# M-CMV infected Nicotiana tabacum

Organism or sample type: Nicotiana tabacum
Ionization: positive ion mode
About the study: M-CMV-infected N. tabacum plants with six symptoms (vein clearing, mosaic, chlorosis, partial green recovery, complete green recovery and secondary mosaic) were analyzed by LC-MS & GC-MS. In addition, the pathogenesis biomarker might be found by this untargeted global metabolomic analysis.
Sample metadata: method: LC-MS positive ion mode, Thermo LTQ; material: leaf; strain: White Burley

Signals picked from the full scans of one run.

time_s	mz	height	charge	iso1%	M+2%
258	664.3	2.1e4	-	-	-
258	744.3	1.8e4	1	68	-
258	383.6	1.7e4	1	39	-
258	294.3	1.7e4	-	-	-
259	88.1	4.6e4	-	-	-
259	303.5	2.9e4	-	-	-
259	235.1	1.9e4	-	-	-
259	361.4	1.7e4	-	-	-
259	100.0	1.4e4	-	-	-
259	464.3	1.4e4	-	-	-
259	323.3	4.3e4	-	-	-
259	119.0	1.9e4	-	-	-
259	221.1	1.7e4	-	-	-
259	415.5	1.4e4	-	-	-
259	282.2	1.3e4	-	-	-
259	296.0	3.4e4	-	-	-
259	406.2	2.4e4	-	-	-
259	471.4	2.2e4	-	-	-
259	413.4	2.1e4	-	-	-
260	405.2	4.4e4	-	-	-
260	520.1	2.8e4	1	45	-
260	856.1	2.3e4	1	76	-
260	466.2	1.8e4	-	-	-
260	139.1	1.7e4	-	-	-
260	301.3	6.0e4	-	-	-
260	488.2	5.6e4	1	40	-
260	94.1	4.7e4	-	-	-
260	493.3	4.6e4	1	41	-
260	286.4	3.2e4	-	-	-
260	300.3	3.2e4	-	-	-
260	390.0	2.0e4	-	-	-
260	667.5	1.5e4	-	-	-
260	344.3	1.5e4	-	-	-
260	469.2	1.4e4	-	-	-
260	487.6	1.3e4	-	-	-
261	190.1	6.8e4	-	-	-
261	381.3	3.2e4	-	-	-
261	358.4	2.8e4	-	-	-
261	376.2	2.1e4	-	-	-
261	315.4	1.6e4	-	-	-
261	760.5	1.3e4	-	-	-
261	295.3	3.4e4	-	-	-
261	331.3	2.9e4	-	-	-
261	330.3	2.7e4	-	-	-
261	357.3	2.1e4	-	-	-
261	325.3	1.8e4	-	-	-
261	334.5	1.6e4	-	-	-
261	761.5	1.3e4	1	58	-
262	578.6	2.5e4	-	-	-
262	251.2	2.3e4	-	-	-
262	587.3	1.9e4	-	-	-
262	352.2	1.6e4	-	-	-
262	377.3	4.8e4	1	30	-
262	805.3	3.6e4	1	54	-
262	440.2	1.6e4	-	-	-
262	399.3	1.5e4	-	-	-
262	369.4	1.5e4	-	-	-
262	441.2	1.5e4	-	-	-
262	206.0	4.5e4	-	-	-
262	189.1	3.2e4	-	-	-
262	752.0	2.4e4	-	-	-
262	827.5	1.8e4	-	-	-
263	232.1	3.0e4	-	-	-
263	225.2	2.9e4	-	-	-
263	499.4	2.8e4	-	-	-
263	371.3	2.0e4	-	-	-
264	382.3	1.7e4	-	-	-
264	492.4	1.6e4	-	-	-
264	381.4	3.6e4	-	-	-
264	482.5	2.0e4	-	-	-
264	117.0	1.6e4	-	-	-
264	788.1	1.5e4	-	-	-
265	319.1	2.1e4	-	-	-
265	385.3	1.6e4	-	-	-
265	297.1	1.5e4	-	-	-
265	504.4	1.4e4	-	-	-
266	483.2	4.0e4	-	-	-
266	500.2	2.2e4	-	-	-
266	873.6	2.0e4	1	88	-
266	256.2	1.9e4	-	-	-
266	822.9	1.8e4	-	-	-
266	263.2	1.7e4	-	-	-
266	538.3	1.4e4	-	-	-
266	825.1	2.6e4	-	-	-
266	501.7	2.2e4	-	-	-
266	552.8	1.7e4	-	-	-
266	219.2	1.7e4	-	-	-
266	286.3	1.7e4	-	-	-
266	176.1	1.5e4	-	-	-
266	849.6	1.4e4	-	-	-
266	906.3	1.3e4	-	-	-
267	104.0	3.2e4	-	-	-
267	587.5	2.7e4	-	-	-
267	448.3	2.7e4	-	-	-
267	582.3	2.6e4	-	-	-
267	880.4	2.1e4	1	39	-
267	966.8	1.6e4	-	-	-
267	453.4	1.4e4	-	-	-
267	485.1	1.3e4	-	-	-
267	116.0	7.0e4	-	-	-
267	851.5	4.5e4	1	56	-
267	860.4	3.8e4	1	71	-
267	845.4	3.1e4	1	42	-
267	863.4	2.9e4	1	76	-
267	967.4	2.8e4	1	63	-
267	376.2	2.0e4	-	-	-
267	472.3	1.9e4	-	-	-
267	130.1	1.8e4	-	-	-
267	886.6	1.8e4	-	-	-
267	715.7	1.7e4	1	59	-
267	866.7	1.4e4	-	-	-
267	882.4	1.4e4	1	71	-
267	374.2	4.6e4	-	-	-
267	268.1	3.5e4	-	-	-
267	324.2	2.9e4	-	-	-
267	379.3	2.4e4	-	-	-
267	502.3	1.6e4	-	-	-
267	871.5	1.6e4	-	-	-
267	826.4	1.6e4	1	77	-
268	329.3	1.9e4	-	-	-
268	581.7	1.6e4	-	-	-
268	478.3	1.3e4	-	-	-
268	226.1	5.4e4	-	-	-
268	346.1	3.9e4	-	-	-
268	407.4	3.7e4	-	-	-
268	222.1	2.7e4	-	-	-
268	351.4	2.2e4	-	-	-
268	541.4	1.8e4	-	-	-
268	710.3	1.8e4	-	-	-
268	390.4	1.5e4	-	-	-
268	583.5	1.4e4	1	52	-
268	446.3	1.4e4	-	-	-
268	557.3	1.3e4	-	-	-
269	976.6	2.6e4	-	-	-
269	433.4	2.0e4	-	-	-
269	488.6	1.4e4	-	-	-
269	449.3	1.3e4	-	-	-
269	389.3	2.6e4	-	-	-
269	536.0	1.6e4	-	-	-
270	603.5	5.2e4	-	-	-
270	637.4	2.5e4	-	-	-
270	906.4	1.8e4	-	-	-
270	634.2	1.6e4	-	-	-
270	328.3	1.5e4	-	-	-
270	258.1	3.0e4	-	-	-
271	305.2	6.9e4	1	33	-
271	363.4	5.7e4	1	28	-
271	313.3	3.8e4	-	-	-
271	422.2	3.8e4	1	35	-
271	309.2	3.4e4	-	-	-
271	323.2	3.2e4	-	-	-
271	427.4	2.4e4	-	-	-
271	859.6	1.7e4	1	64	-
271	314.3	1.6e4	-	-	-
271	340.3	1.6e4	-	-	-
271	659.4	1.3e4	-	-	-
271	348.2	4.5e4	1	27	-
271	325.3	4.5e4	1	36	-
271	854.3	2.5e4	-	-	-
271	331.3	1.8e4	-	-	-
271	880.0	1.8e4	-	-	-
271	626.6	1.7e4	-	-	-
271	543.5	1.4e4	-	-	-
271	546.5	2.3e4	1	42	-
271	225.2	2.2e4	-	-	-
272	523.4	6.7e4	-	-	-
272	524.3	5.5e4	-	-	-
272	525.4	3.4e4	1	35	-
272	129.1	2.1e4	-	-	-
272	545.6	1.8e4	-	-	-
272	103.1	1.7e4	-	-	-
272	393.3	1.6e4	-	-	-
272	212.1	4.1e4	-	-	-
272	700.5	1.7e4	-	-	-
272	573.7	1.5e4	-	-	-
272	729.5	1.4e4	-	-	-
272	297.1	1.4e4	-	-	-
273	574.3	5.8e4	1	34	-
273	425.4	4.7e4	1	30	-
273	420.2	4.5e4	1	39	-
273	579.5	2.2e4	1	52	-
273	408.3	2.0e4	-	-	-
273	838.3	2.0e4	-	-	-
273	467.3	1.9e4	-	-	-
273	699.6	1.9e4	-	-	-
273	701.6	1.8e4	-	-	-
273	125.0	1.7e4	-	-	-
273	252.3	1.6e4	-	-	-
273	728.5	1.5e4	-	-	-
273	517.4	1.4e4	-	-	-
273	582.1	1.4e4	-	-	-
273	379.3	5.8e4	-	-	-
273	402.3	2.1e4	-	-	-
273	332.3	1.9e4	-	-	-
273	390.5	1.3e4	-	-	-
274	823.4	4.2e4	1	36	-
274	373.5	2.3e4	-	-	-
274	880.3	2.3e4	-	-	-
274	845.6	1.9e4	-	-	-
274	455.4	1.7e4	-	-	-
